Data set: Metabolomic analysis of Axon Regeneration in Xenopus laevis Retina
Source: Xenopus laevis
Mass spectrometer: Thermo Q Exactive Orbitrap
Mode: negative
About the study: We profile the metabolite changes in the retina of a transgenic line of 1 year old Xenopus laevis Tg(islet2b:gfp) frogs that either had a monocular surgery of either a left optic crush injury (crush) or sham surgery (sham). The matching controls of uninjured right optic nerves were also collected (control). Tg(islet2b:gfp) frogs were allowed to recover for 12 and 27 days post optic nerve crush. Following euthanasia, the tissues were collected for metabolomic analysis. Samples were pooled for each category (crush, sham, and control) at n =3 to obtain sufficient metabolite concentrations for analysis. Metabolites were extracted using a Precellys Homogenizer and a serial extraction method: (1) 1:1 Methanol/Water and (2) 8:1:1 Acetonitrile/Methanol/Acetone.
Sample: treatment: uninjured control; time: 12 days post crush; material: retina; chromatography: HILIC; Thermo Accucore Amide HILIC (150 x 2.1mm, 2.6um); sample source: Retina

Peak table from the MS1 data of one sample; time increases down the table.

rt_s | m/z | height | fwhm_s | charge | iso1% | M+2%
128 | 329.6574 | 7.7e3 | 16 | - | - | -
128 | 144.8533 | 6.5e3 | 21 | - | - | -
128 | 197.9224 | 4.5e3 | 17 | - | - | -
129 | 186.8455 | 9.2e3 | 21 | - | - | -
133 | 313.6958 | 5.8e4 | 19 | - | - | -
133 | 124.9233 | 5.1e4 | 13 | - | - | -
133 | 126.9212 | 4.8e4 | 12 | - | - | -
133 | 311.6977 | 4.7e4 | 19 | - | - | -
133 | 80.9155 | 3.6e4 | 12 | - | - | -
133 | 173.0843 | 2.3e4 | 10 | - | - | -
133 | 250.7388 | 1.0e4 | 8 | - | - | -
133 | 171.8469 | 6.5e3 | 17 | - | - | -
133 | 112.9816 | 6.5e3 | 7 | - | - | -
133 | 258.9160 | 6.2e3 | 8 | - | - | -
133 | 195.8046 | 5.8e3 | 21 | - | - | -
133 | 333.6529 | 4.7e3 | 10 | - | - | -
133 | 134.8674 | 4.3e3 | 15 | - | - | -
133 | 253.7841 | 3.9e3 | 16 | - | - | -
133 | 317.6918 | 3.9e3 | 17 | - | - | -
133 | 139.0060 | 3.9e3 | 8 | - | - | -
133 | 148.9053 | 3.6e3 | 6 | - | - | -
135 | 102.9556 | 1.8e4 | 7 | - | - | -
135 | 118.0134 | 1.5e4 | 6 | - | - | -
135 | 358.6789 | 8.0e3 | 20 | - | - | -
135 | 353.9086 | 6.1e3 | 8 | - | - | -
135 | 107.9846 | 5.1e3 | 10 | - | - | -
135 | 248.8870 | 3.9e3 | 6 | - | - | -
137 | 190.9999 | 3.6e4 | 13 | - | - | -
137 | 169.8487 | 1.8e4 | 10 | - | - | -
137 | 146.9650 | 1.4e4 | 8 | - | - | -
137 | 127.8962 | 1.1e4 | 9 | - | - | -
137 | 197.8014 | 8.3e3 | 7 | - | - | -
137 | 141.8671 | 8.3e3 | 5 | - | - | -
137 | 349.9128 | 8.3e3 | 8 | - | - | -
137 | 432.0967 | 7.7e3 | 7 | - | - | -
137 | 292.7528 | 7.6e3 | 16 | - | - | -
137 | 159.8778 | 7.0e3 | 7 | - | - | -
137 | 299.7717 | 4.2e3 | 10 | - | - | -
137 | 212.8342 | 3.7e3 | 12 | - | - | -
138 | 139.0009 | 7.6e4 | 19 | - | - | -
138 | 214.1346 | 7.5e4 | 8 | - | - | -
138 | 186.1030 | 7.0e4 | 8 | - | - | -
138 | 123.9010 | 6.4e4 | 15 | - | - | -
138 | 199.8231 | 6.4e4 | 6 | - | - | -
138 | 252.0142 | 5.4e4 | 13 | - | - | -
138 | 271.7437 | 5.0e4 | 21 | - | - | -
138 | 254.0121 | 4.9e4 | 13 | 1 | 14 | -
138 | 159.8686 | 4.3e4 | 9 | - | - | -
138 | 180.9724 | 4.1e4 | 9 | - | - | -
138 | 186.0013 | 4.1e4 | 10 | - | - | -
138 | 173.0843 | 4.0e4 | 7 | - | - | -
138 | 164.0040 | 3.9e4 | 14 | - | - | -
138 | 137.0082 | 3.7e4 | 4 | - | - | -
138 | 248.9605 | 3.4e4 | 4 | - | - | -
138 | 129.9747 | 2.8e4 | 9 | - | - | -
138 | 315.6937 | 2.7e4 | 18 | - | - | -
138 | 135.9700 | 2.5e4 | 12 | - | - | -
138 | 146.9377 | 2.1e4 | 6 | - | - | -
138 | 105.9592 | 1.6e4 | 4 | - | - | -
138 | 156.0558 | 1.4e4 | 8 | - | - | -
138 | 834.5089 | 1.2e4 | 13 | - | - | -
138 | 167.8507 | 1.1e4 | 19 | - | - | -
138 | 273.7416 | 7.4e3 | 18 | - | - | -
138 | 178.8185 | 5.5e3 | 9 | - | - | -
138 | 238.9316 | 5.5e3 | 10 | - | - | -
138 | 332.9221 | 4.4e3 | 14 | - | - | -
138 | 419.0843 | 3.7e3 | 7 | - | - | -
140 | 82.9528 | 6.5e4 | 13 | - | - | -
141 | 182.8098 | 6.5e4 | 3 | - | - | -
141 | 199.8230 | 4.3e4 | 10 | - | - | -
141 | 172.0831 | 2.4e4 | 12 | - | - | -
144 | 144.9908 | 4.2e4 | 13 | - | - | -
145 | 82.9706 | 6.8e4 | 8 | - | - | -
145 | 173.0843 | 4.7e4 | 8 | - | - | -
145 | 68.9944 | 4.0e4 | 15 | - | - | -
145 | 138.0045 | 2.1e4 | 9 | - | - | -
145 | 156.0558 | 1.8e4 | 6 | - | - | -
145 | 195.8055 | 9.7e3 | 14 | - | - | -
145 | 146.8909 | 8.0e3 | 34 | - | - | -
145 | 173.0936 | 6.7e3 | 4 | - | - | -
145 | 172.1089 | 5.3e3 | 9 | - | - | -
146 | 112.9822 | 1.0e4 | 12 | - | - | -
146 | 836.5245 | 6.2e3 | 20 | 1 | 78 | -
146 | 179.8631 | 4.0e3 | 6 | - | - | -
147 | 190.9278 | 7.2e4 | 6 | 1 | 7 | -
147 | 129.9747 | 2.8e4 | 4 | - | - | -
147 | 204.7917 | 2.4e4 | 8 | - | - | -
148 | 182.8098 | 5.6e4 | 6 | - | - | -
148 | 159.8685 | 5.6e4 | 6 | - | - | -
148 | 196.8108 | 5.3e4 | 29 | - | - | -
148 | 190.9999 | 4.0e4 | 16 | - | - | -
148 | 142.8956 | 3.8e4 | 7 | - | - | -
148 | 164.0040 | 3.7e4 | 10 | - | - | -
148 | 135.9700 | 3.2e4 | 10 | - | - | -
148 | 158.8458 | 2.4e4 | 7 | - | - | -
148 | 105.9592 | 2.3e4 | 23 | - | - | -
148 | 305.9633 | 2.1e4 | 7 | - | - | -
148 | 307.9606 | 2.1e4 | 6 | 1 | 14 | -
148 | 222.8110 | 1.7e4 | 4 | - | - | -
148 | 118.0035 | 1.5e4 | 29 | - | - | -
